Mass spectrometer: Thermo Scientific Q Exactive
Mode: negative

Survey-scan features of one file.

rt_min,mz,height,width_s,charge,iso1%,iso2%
12.16,106.041,2.8e5,1,-,-,-
12.18,140.964,2.0e5,6,-,-,-
12.20,140.964,1.8e5,1,-,-,-
12.21,126.905,3.8e5,3,-,-,-
12.21,141.071,1.9e5,3,-,-,-
12.22,177.041,3.0e5,25,-,-,-
12.23,140.963,2.1e5,12,-,-,-
12.28,126.905,3.7e5,9,-,-,-
12.28,106.041,2.2e5,2,-,-,-
12.31,103.040,2.2e5,9,-,-,-
12.33,298.948,4.4e5,25,-,-,-
12.35,296.952,9.8e5,21,-,-,-
12.35,235.954,3.3e5,47,-,-,-
12.36,141.070,2.1e5,8,-,-,-
12.39,320.093,1.4e6,16,1,12,2
12.39,193.035,1.4e6,24,1,8,-
12.39,119.017,1.0e6,76,-,-,-
12.40,126.905,3.5e5,4,-,-,-
12.43,141.071,2.0e5,13,-,-,-
12.50,181.010,4.1e5,62,-,-,-
12.53,126.905,3.6e5,3,-,-,-
12.58,126.905,3.7e5,3,-,-,-
12.58,149.945,1.8e5,25,-,-,-
12.59,100.986,2.3e5,75,-,-,-
12.61,141.070,1.9e5,2,-,-,-
12.62,147.947,4.1e5,26,-,-,-
12.63,126.905,3.6e5,6,-,-,-
12.63,141.071,2.0e5,3,-,-,-
12.64,215.838,3.6e5,34,-,-,-
12.66,134.865,1.2e6,2,-,-,-
12.66,98.967,6.1e5,2,-,-,-
12.66,136.863,4.8e5,2,-,-,-
12.66,221.801,3.0e5,11,-,-,-
12.66,223.798,3.8e5,11,1,26,50
12.67,216.831,2.1e5,13,-,-,-
12.68,212.835,5.6e5,14,-,-,-
12.70,214.833,6.1e5,13,-,-,-
12.70,123.858,1.9e5,12,-,-,-
12.72,140.964,2.0e5,4,-,-,-
12.75,193.065,2.9e5,8,-,-,-
12.76,106.041,3.1e5,2,-,-,-
12.77,145.989,4.4e5,3,-,-,-
12.77,132.965,3.2e5,3,-,-,-
12.77,132.030,2.1e5,7,-,-,-
12.78,141.071,2.1e5,7,-,-,-
12.79,175.036,3.8e5,7,-,-,-
12.79,231.024,3.3e5,14,-,-,-
12.79,145.978,1.8e5,2,-,-,-
12.80,168.028,1.3e6,13,1,6,-
12.80,148.050,3.4e5,10,-,-,-
12.80,404.057,3.7e5,9,-,-,-
12.80,133.062,3.4e5,5,-,-,-
12.80,250.031,2.4e5,19,-,-,-
12.80,261.987,2.2e5,10,-,-,-
12.80,245.971,2.2e5,11,-,-,-
12.80,305.902,1.9e5,5,-,-,-
12.81,136.024,4.8e5,11,-,-,-
12.81,88.040,3.8e5,23,-,-,-
12.82,133.064,3.8e5,2,-,-,-
12.82,228.049,6.5e5,11,1,9,-
12.82,306.252,2.3e5,3,-,-,-
12.83,288.121,1.5e6,9,1,11,-
12.83,403.556,1.4e6,11,1,11,-
12.83,315.081,4.0e5,7,-,-,-
12.83,132.965,3.8e5,3,-,-,-
12.83,305.906,3.3e5,7,-,-,-
12.83,808.119,2.3e5,8,1,30,-
12.83,209.042,2.1e5,10,-,-,-
12.83,140.964,2.0e5,4,-,-,-
12.83,126.905,3.2e5,3,-,-,-
12.84,164.039,1.6e6,16,-,-,-
12.84,136.024,5.1e5,2,-,-,-
12.84,613.161,3.6e5,9,1,25,13
12.84,475.112,2.3e5,9,1,19,-
12.84,635.143,2.2e5,11,-,-,-
12.84,129.039,1.9e5,11,-,-,-
12.85,225.004,8.4e5,23,-,-,-
12.85,308.082,5.4e5,14,-,-,-
12.85,146.102,4.8e5,2,-,-,-
12.85,133.063,4.1e5,2,-,-,-
12.85,141.070,2.0e5,2,-,-,-
12.85,361.997,3.2e5,14,-,-,-
12.86,126.905,3.0e5,2,-,-,-
12.87,132.965,4.3e5,4,-,-,-
12.87,140.964,2.1e5,4,-,-,-
12.88,173.057,4.3e5,8,-,-,-
12.90,106.041,3.3e5,1,-,-,-
12.90,146.102,2.8e5,3,-,-,-
12.90,440.133,1.3e6,6,1,21,4
12.90,133.063,4.6e5,2,-,-,-
12.90,306.249,3.5e5,5,1,10,-
12.91,118.092,2.6e5,2,-,-,-
12.91,328.080,2.2e5,7,-,-,-
12.91,141.070,2.1e5,3,-,-,-
12.92,145.991,1.8e5,4,-,-,-
12.92,132.966,4.7e5,6,-,-,-
12.92,118.010,2.9e5,2,-,-,-
12.92,305.909,2.7e5,5,3,28,-
12.92,140.964,2.0e5,2,-,-,-
12.93,179.038,8.4e5,2,-,-,-
12.93,87.009,7.7e5,173,-,-,-
12.93,96.991,1.9e5,2,-,-,-
12.94,135.895,1.4e6,1,-,-,-
12.94,136.863,5.7e5,1,-,-,-
12.94,137.892,4.3e5,1,-,-,-
12.94,221.053,3.1e5,2,-,-,-
12.94,191.056,2.6e5,37,-,-,-
12.94,304.061,7.0e5,15,-,-,-
12.94,136.024,6.6e5,21,-,-,-
12.94,217.072,4.5e5,6,1,13,-
12.95,370.128,5.0e5,6,1,14,-
12.95,279.035,3.4e5,13,-,-,-
12.95,406.002,2.9e5,10,1,20,-
12.95,367.057,2.3e5,5,-,-,-
12.95,203.056,9.8e5,5,1,9,-
12.95,245.067,2.5e5,13,-,-,-
12.96,179.038,8.5e5,5,-,-,-
12.96,382.551,7.1e5,10,2,26,-
12.96,563.124,4.4e5,7,1,26,-
12.96,294.013,4.0e5,22,-,-,-
12.96,163.025,2.5e5,38,-,-,-
12.96,71.014,2.4e5,37,-,-,-
12.96,158.043,1.9e5,18,-,-,-
12.96,317.099,1.9e5,3,-,-,-
12.97,235.992,4.6e5,5,-,-,-
12.97,148.033,3.7e5,38,-,-,-
12.97,219.051,4.2e5,20,-,-,-
12.97,344.006,1.9e5,7,-,-,-
12.98,305.045,5.9e5,23,-,-,-
12.98,314.966,2.9e5,9,-,-,-
12.98,259.062,2.8e5,8,-,-,-
12.98,299.025,2.7e5,6,-,-,-
12.98,118.092,3.4e5,7,-,-,-
12.98,337.035,3.2e5,7,-,-,-
12.98,141.070,2.1e5,12,-,-,-
12.99,302.534,1.4e6,7,2,19,-
12.99,260.058,1.0e6,8,-,-,-
12.99,88.988,6.1e5,20,-,-,-
12.99,238.000,2.6e5,9,-,-,-
12.99,233.992,2.3e5,20,-,-,-
12.99,426.026,2.2e5,9,-,-,-
12.99,232.940,1.9e5,9,-,-,-
13.00,216.910,7.7e5,7,-,-,-
13.00,241.994,3.6e5,8,-,-,-
13.00,103.040,3.5e5,277,-,-,-
13.00,118.011,3.5e5,4,-,-,-
13.00,628.057,2.8e5,7,-,-,-
13.00,143.916,2.0e5,24,-,-,-
13.00,402.029,1.0e6,5,1,10,-
13.00,174.937,9.5e5,5,-,-,-
13.00,178.963,5.1e5,8,-,-,-
13.00,196.885,5.0e5,5,-,-,-
13.00,196.923,4.9e5,5,-,-,-
13.00,293.019,3.9e5,5,-,-,-
13.01,132.868,1.6e6,6,-,-,-
13.01,135.895,1.3e6,6,-,-,-
13.01,118.942,6.1e5,8,-,-,-
13.01,132.900,5.7e5,6,-,-,-
13.01,97.959,5.5e5,7,-,-,-
13.01,252.915,5.0e5,5,-,-,-
13.01,106.041,4.9e5,6,-,-,-
13.01,137.892,4.3e5,7,-,-,-
13.01,132.964,3.7e5,14,-,-,-
13.01,72.009,3.5e5,36,-,-,-
13.01,118.009,3.1e5,15,-,-,-
13.01,387.036,2.1e5,4,-,-,-
13.04,160.062,1.4e6,9,1,7,-
13.04,144.078,9.8e5,8,1,8,-
13.04,96.930,8.5e5,7,-,-,-
13.04,133.064,3.8e5,13,-,-,-
13.04,144.067,3.5e5,27,-,-,-
13.04,165.019,2.7e5,56,-,-,-
13.06,189.041,1.0e6,17,1,8,-
13.06,126.905,3.9e5,18,-,-,-
13.06,535.037,3.8e5,7,-,-,-
13.06,209.009,2.8e5,7,-,-,-
13.06,289.068,2.0e5,7,-,-,-
13.09,129.019,1.4e6,12,1,9,-
13.09,200.054,7.7e5,22,-,-,-
13.09,85.030,5.6e5,12,-,-,-
13.09,111.009,4.3e5,10,-,-,-
13.09,353.078,3.7e5,8,-,-,-
13.09,140.963,2.0e5,35,-,-,-
13.12,101.024,5.9e5,179,-,-,-
13.12,272.089,4.3e5,13,-,-,-
13.12,157.014,3.9e5,8,-,-,-
13.12,118.093,3.4e5,19,-,-,-
13.12,247.094,2.8e5,10,-,-,-
13.12,401.131,2.3e5,10,-,-,-
13.12,406.002,2.2e5,10,-,-,-
13.12,566.124,2.0e5,8,-,-,-
13.15,321.088,1.4e6,13,1,11,-
13.15,613.141,1.3e6,8,1,23,-
13.15,127.051,1.2e6,13,-,-,-
13.15,587.030,5.1e5,8,1,17,-
13.15,432.559,4.1e5,8,-,-,-
13.15,571.068,3.9e5,8,-,-,-
13.15,167.044,3.5e5,13,-,-,-
13.15,145.007,3.4e5,10,-,-,-
13.15,189.052,3.4e5,10,-,-,-
13.15,99.926,2.9e5,38,-,-,-
13.15,140.965,2.2e5,15,-,-,-
13.15,404.105,2.1e5,12,-,-,-
13.15,146.059,2.0e5,12,-,-,-
13.18,227.065,6.6e5,13,-,-,-
13.18,115.921,4.4e5,19,-,-,-
13.18,252.486,3.8e5,8,-,-,-
13.18,505.979,3.3e5,10,-,-,-
13.18,447.091,2.6e5,7,-,-,-
13.18,92.975,2.3e5,321,-,-,-
13.18,335.065,1.8e5,15,-,-,-
13.20,354.062,1.3e6,8,1,12,-
13.20,208.058,2.2e5,14,-,-,-
13.23,145.118,2.7e5,12,-,-,-
13.23,378.098,2.6e5,8,-,-,-
13.23,156.028,2.6e5,14,-,-,-
13.23,343.092,2.4e5,10,-,-,-
13.23,249.987,2.3e5,14,-,-,-
13.26,194.906,1.4e6,26,-,-,-
13.26,146.966,8.9e5,10,-,-,-
13.26,236.953,3.4e5,22,-,-,-
13.26,248.072,3.2e5,20,-,-,-
13.26,195.906,2.6e5,25,-,-,-
13.26,610.114,2.3e5,12,1,28,-
13.26,141.070,2.3e5,17,-,-,-
13.28,235.954,3.4e5,17,-,-,-
13.28,244.113,2.5e5,207,-,-,-
13.28,278.001,2.3e5,12,-,-,-
13.28,78.959,2.1e5,12,-,-,-
13.32,338.067,1.3e6,8,1,11,-
13.32,129.056,6.4e5,332,-,-,-
13.32,261.062,2.3e5,15,-,-,-
13.34,171.006,1.3e6,15,1,4,-
13.34,289.010,1.1e6,8,2,18,-
13.34,333.060,8.5e5,8,-,-,-
13.34,323.029,7.8e5,15,1,11,-
13.34,174.016,5.6e5,14,-,-,-
13.34,296.052,5.2e5,8,-,-,-
13.34,402.995,2.7e5,32,-,-,-
13.34,214.149,2.7e5,10,-,-,-
13.34,601.009,2.1e5,8,-,-,-
13.34,213.947,1.8e5,8,-,-,-
13.37,174.993,8.4e5,126,-,-,-
13.37,205.035,5.5e5,15,-,-,-
13.37,535.085,4.9e5,8,1,18,-
13.37,186.038,3.7e5,15,-,-,-
13.37,166.975,2.8e5,15,-,-,-
13.37,313.974,2.2e5,10,-,-,-
13.37,218.007,2.0e5,60,-,-,-
13.40,75.009,1.0e6,135,-,-,-
13.40,540.053,6.5e5,10,1,19,-
13.40,110.985,5.9e5,15,-,-,-
13.40,201.026,3.6e5,77,1,14,-
13.40,132.982,3.5e5,120,-,-,-
13.40,300.049,2.8e5,17,-,-,-
13.40,471.152,1.8e5,7,-,-,-
13.43,131.083,1.2e6,12,1,5,-
13.43,318.096,6.7e5,8,-,-,-
13.43,361.139,2.1e5,8,-,-,-
13.43,162.894,1.9e5,22,-,-,-
13.43,292.073,1.8e5,7,-,-,-
13.46,234.976,4.0e5,123,-,-,-
13.48,275.125,9.5e5,10,1,12,-
13.48,445.054,3.2e5,8,-,-,-
13.48,117.929,2.8e5,46,-,-,-
13.48,187.109,2.4e5,10,-,-,-
13.48,287.100,2.4e5,12,-,-,-
13.48,275.078,2.1e5,15,-,-,-
13.51,668.564,1.1e6,8,1,46,-
13.51,273.002,1.1e6,12,1,11,-
13.51,667.567,1.1e6,8,-,-,-
13.51,335.025,1.0e6,8,2,29,-
13.51,639.106,9.8e5,8,2,49,-
13.51,158.939,9.4e5,8,-,-,-
13.51,122.025,8.5e5,21,-,-,-
13.51,689.047,7.7e5,10,1,30,61
13.51,640.104,7.3e5,7,2,41,-
13.51,344.020,3.4e5,10,2,28,-
13.51,336.025,2.9e5,8,-,-,-
13.51,703.042,2.1e5,8,-,-,-
13.51,385.551,1.9e5,8,-,-,-
13.54,742.069,9.4e5,10,1,22,7
13.54,481.001,7.9e5,15,1,15,47
13.54,247.971,6.8e5,15,1,11,40
13.54,425.081,6.0e5,15,1,16,-
13.54,633.128,2.8e5,10,1,26,-
13.54,427.026,2.4e5,24,-,-,-
13.54,586.527,2.4e5,7,1,61,-
13.54,679.055,2.4e5,7,1,56,-
13.54,345.018,2.2e5,8,-,-,-
13.54,678.056,1.9e5,7,-,-,-
13.57,259.023,7.1e5,15,1,10,-
13.57,541.022,4.5e5,14,1,21,55
13.57,131.046,2.9e5,19,-,-,-
13.57,362.051,2.3e5,10,-,-,-
13.59,265.043,7.3e5,10,-,-,-
13.59,262.033,2.2e5,10,-,-,-
13.65,111.009,8.5e5,14,-,-,-
13.65,96.933,4.0e5,5,-,-,-
13.65,765.043,2.4e5,10,-,-,-
13.65,252.491,2.1e5,24,-,-,-
13.68,197.895,7.2e5,34,-,-,-
13.68,194.901,3.4e5,31,-,-,-
13.68,184.986,2.1e5,29,-,-,-
13.68,198.893,2.0e5,26,-,-,-
13.71,277.033,9.7e5,10,-,-,-
13.71,254.959,4.4e5,21,-,-,-
13.71,603.966,4.1e5,15,1,14,-
13.71,482.962,3.7e5,19,-,-,-
13.71,194.861,3.0e5,15,-,-,-
13.71,202.012,2.3e5,17,-,-,-
13.71,215.838,1.9e5,31,-,-,-
13.74,78.982,4.3e5,17,-,-,-
13.74,195.034,3.3e5,19,-,-,-
13.74,88.988,2.4e5,55,-,-,-
13.77,412.883,7.8e5,25,-,-,-
13.77,158.925,6.8e5,15,-,-,-
13.77,159.965,6.4e5,95,-,-,-
13.77,132.946,6.1e5,26,-,-,-
13.77,126.905,5.8e5,14,-,-,-
13.77,512.823,3.8e5,15,-,-,-
13.77,296.983,2.9e5,19,-,-,-
13.77,97.974,2.8e5,26,-,-,-
13.77,80.963,2.4e5,22,-,-,-
13.77,134.943,2.2e5,26,-,-,-
13.77,178.940,2.0e5,14,-,-,-
13.77,586.854,2.0e5,10,-,-,-
13.80,314.906,1.4e6,19,-,-,-
13.80,413.171,9.9e5,12,1,3,-
13.80,451.127,8.8e5,12,-,-,-
13.80,353.150,8.5e5,12,-,-,-
13.80,239.017,5.6e5,30,1,10,14
13.80,198.918,5.3e5,22,-,-,-
13.80,488.878,5.2e5,12,-,-,-
13.80,96.938,5.1e5,14,-,-,-
13.80,549.103,2.6e5,10,-,-,-
13.80,294.928,2.4e5,14,-,-,-
13.80,610.801,2.3e5,13,-,-,-
13.80,412.167,1.9e5,12,-,-,-
13.80,608.837,1.8e5,18,-,-,-
13.82,198.983,3.2e5,68,-,-,-
13.82,510.859,3.0e5,25,-,-,-
13.85,126.905,5.8e5,26,-,-,-
13.85,78.936,4.2e5,23,-,-,-
13.85,98.956,1.9e5,28,-,-,-
13.94,78.981,4.3e5,25,-,-,-
13.94,334.880,3.3e5,37,-,-,-
13.97,211.001,2.9e5,16,-,-,-
14.00,106.041,4.7e5,8,-,-,-
14.03,97.006,4.6e5,26,-,-,-
14.03,423.030,3.3e5,19,1,15,-
14.06,140.012,8.4e5,12,-,-,-
14.06,116.929,6.8e5,9,-,-,-
14.12,96.940,4.0e5,9,-,-,-
14.14,74.025,5.7e5,10,-,-,-
14.20,76.970,2.9e5,45,-,-,-
14.29,97.000,9.6e5,8,-,-,-
14.29,96.940,9.6e5,7,-,-,-
14.29,134.895,5.2e5,15,-,-,-
14.38,97.000,8.5e5,10,-,-,-
14.38,242.198,2.0e5,8,-,-,-
14.40,182.059,3.7e5,40,-,-,-
14.40,324.083,2.4e5,32,-,-,-
14.40,241.961,2.3e5,39,-,-,-
14.40,218.036,2.2e5,35,-,-,-
14.43,244.059,7.2e5,39,1,9,-
14.46,96.940,5.9e5,8,-,-,-
14.46,378.013,5.0e5,32,-,-,-
14.46,122.985,3.6e5,37,-,-,-
14.46,362.039,2.3e5,32,-,-,-
14.48,425.146,2.3e5,25,-,-,-
14.48,242.202,2.2e5,15,-,-,-
14.54,73.029,4.8e5,184,-,-,-
14.54,101.024,4.8e5,17,-,-,-
14.57,96.939,7.9e5,15,-,-,-
14.63,337.002,5.7e5,17,1,10,43
14.63,74.025,4.6e5,7,-,-,-
14.74,96.939,6.7e5,24,-,-,-
14.74,74.025,3.7e5,23,-,-,-
14.88,112.986,7.6e5,329,-,-,-
15.06,97.006,1.9e5,5,-,-,-
15.08,96.939,5.5e5,5,-,-,-
15.11,74.025,3.7e5,5,-,-,-
15.13,97.000,5.3e5,2,-,-,-
15.16,115.077,3.3e5,145,-,-,-
15.18,74.025,3.4e5,4,-,-,-
15.18,106.041,2.5e5,3,-,-,-
15.20,97.001,4.6e5,2,-,-,-
15.20,272.884,2.2e5,54,-,-,-
15.20,119.017,1.6e6,146,-,-,-
15.20,97.006,1.9e5,7,-,-,-
15.21,96.939,5.2e5,3,-,-,-
15.23,96.939,4.2e5,1,-,-,-
15.24,97.000,5.1e5,2,-,-,-
15.25,195.906,2.5e5,59,-,-,-
15.27,97.001,5.0e5,3,-,-,-
15.27,74.025,3.1e5,3,-,-,-
15.28,96.939,4.9e5,2,-,-,-
15.29,97.000,5.2e5,3,-,-,-
15.30,76.970,3.2e5,81,-,-,-
